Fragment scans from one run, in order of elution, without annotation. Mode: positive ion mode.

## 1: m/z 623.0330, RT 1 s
(125.993 3) / (204.972 4) / (245.935 4) / (274.935 4) / (287.948 4) / (289.944 8) / (290.930 4) / (291.940 4) / (311.945 5) / (329.957 4) / (331.954 12) / (333.951 4) / (351.959 10) / (352.945 4) / (353.957 5) / (373.964 5) / (391.974 4) / (393.970 23) / (395.969 5) / (413.976 16) / (415.972 14) / (455.986 22) / (457.985 6) / (475.995 28) / (477.989 40) / (478.986 5) / (540.006 100) / (541.010 14) / (558.019 36) / (559.022 4) / (623.031 95).

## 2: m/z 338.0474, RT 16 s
(104.106 11) / (135.002 17) / (221.018 100) / (222.020 6) / (280.089 26) / (281.087 3).

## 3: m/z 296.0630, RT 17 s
(104.106 100) / (158.960 24) / (160.041 8) / (160.131 5) / (162.013 4) / (162.049 36) / (176.068 4) / (181.012 10) / (181.980 5) / (184.974 8) / (226.951 10) / (229.980 4) / (231.005 4) / (236.953 5) / (236.993 45) / (238.949 4) / (296.059 6).

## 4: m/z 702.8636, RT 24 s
(158.963 23) / (226.950 100) / (227.957 4) / (242.923 3) / (362.925 11) / (430.917 5).

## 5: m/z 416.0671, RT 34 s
(104.107 15) / (198.976 3) / (214.000 8) / (221.019 100) / (222.022 5) / (280.092 42) / (281.090 6).

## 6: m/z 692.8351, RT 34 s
(104.103 4) / (122.923 6) / (135.004 6) / (150.973 5) / (158.965 30) / (200.952 7) / (205.051 9) / (216.921 41) / (218.920 15) / (221.020 15) / (226.951 100) / (227.956 6) / (242.923 34) / (258.898 8) / (270.973 8) / (280.092 44) / (281.995 10) / (282.091 5) / (284.906 5) / (284.990 7) / (286.947 9) / (287.059 14) / (288.064 5) / (294.922 5) / (294.948 6) / (314.981 5) / (336.924 4) / (341.038 5) / (352.888 12) / (354.907 5) / (355.034 13) / (362.928 14) / (378.894 4) / (406.954 6) / (423.029 6) / (430.912 9).

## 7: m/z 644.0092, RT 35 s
(98.915 4) / (104.106 6) / (106.952 16) / (122.922 5) / (149.019 4) / (158.962 22) / (163.029 5) / (174.937 13) / (176.063 4) / (177.013 16) / (180.995 5) / (205.059 5) / (216.918 7) / (218.918 4) / (221.017 9) / (222.020 4) / (226.951 100) / (227.957 6) / (232.897 8) / (234.888 5) / (240.021 8) / (242.925 37) / (258.896 10) / (280.054 5) / (280.095 17) / (281.099 7) / (287.062 7) / (294.941 4) / (299.019 4) / (303.015 4) / (303.043 4) / (347.996 4) / (362.927 9) / (378.885 6) / (430.912 9) / (465.969 5).

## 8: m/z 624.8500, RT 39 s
(104.108 3) / (125.992 4) / (150.977 4) / (158.965 13) / (177.013 6) / (216.922 18) / (218.915 4) / (221.017 11) / (226.951 31) / (240.021 7) / (242.922 6) / (280.093 23) / (281.985 4) / (296.067 5) / (299.013 4) / (352.894 5) / (455.978 5) / (475.994 5) / (477.985 5) / (540.009 14) / (541.010 3) / (622.032 100) / (622.960 3) / (623.024 19).

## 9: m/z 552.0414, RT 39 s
(96.925 3) / (104.107 30) / (106.953 6) / (134.988 4) / (158.964 14) / (163.030 6) / (177.015 8) / (198.974 15) / (205.053 7) / (214.008 7) / (216.921 5) / (218.921 7) / (221.018 66) / (222.015 4) / (226.952 19) / (232.898 5) / (236.986 3) / (240.028 6) / (242.921 10) / (244.918 4) / (266.959 5) / (270.977 4) / (280.091 100) / (281.016 3) / (281.092 11) / (281.989 8).

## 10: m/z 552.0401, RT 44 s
(104.102 30) / (122.915 5) / (135.003 8) / (139.006 5) / (149.012 9) / (158.963 8) / (163.032 6) / (165.031 5) / (177.004 10) / (182.996 5) / (198.973 24) / (205.059 8) / (206.009 5) / (214.006 9) / (216.925 10) / (221.017 100) / (226.955 10) / (236.979 6) / (239.974 6) / (240.029 15) / (246.073 5) / (255.999 7) / (260.017 6) / (263.995 5) / (271.109 5) / (277.995 6) / (280.091 90) / (281.056 10) / (281.099 17) / (345.988 6) / (348.040 5) / (372.989 5) / (400.096 8) / (414.124 7) / (431.081 6) / (485.033 5).

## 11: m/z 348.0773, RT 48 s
(104.108 13) / (213.991 4) / (214.013 6) / (220.970 3) / (221.018 100) / (222.025 7) / (240.017 4) / (280.087 10).

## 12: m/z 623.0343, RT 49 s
(125.990 4) / (204.973 5) / (212.911 4) / (221.021 5) / (240.022 6) / (250.914 5) / (267.947 5) / (269.931 6) / (274.938 4) / (280.090 6) / (289.940 5) / (290.926 8) / (329.951 4) / (331.950 11) / (333.949 3) / (349.962 5) / (351.959 11) / (353.956 8) / (373.962 5) / (393.967 23) / (411.973 4) / (413.975 16) / (415.973 13) / (416.958 4) / (455.948 6) / (455.990 20) / (456.990 4) / (457.991 8) / (475.999 20) / (477.987 39) / (478.987 7) / (540.003 100) / (541.012 12) / (558.018 37) / (559.021 5) / (623.033 83).

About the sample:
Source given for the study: animalia
Mass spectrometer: maXis
Preparation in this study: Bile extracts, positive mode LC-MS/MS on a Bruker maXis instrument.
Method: positive mode LC-MS/MS, maXis
Material: bile
Data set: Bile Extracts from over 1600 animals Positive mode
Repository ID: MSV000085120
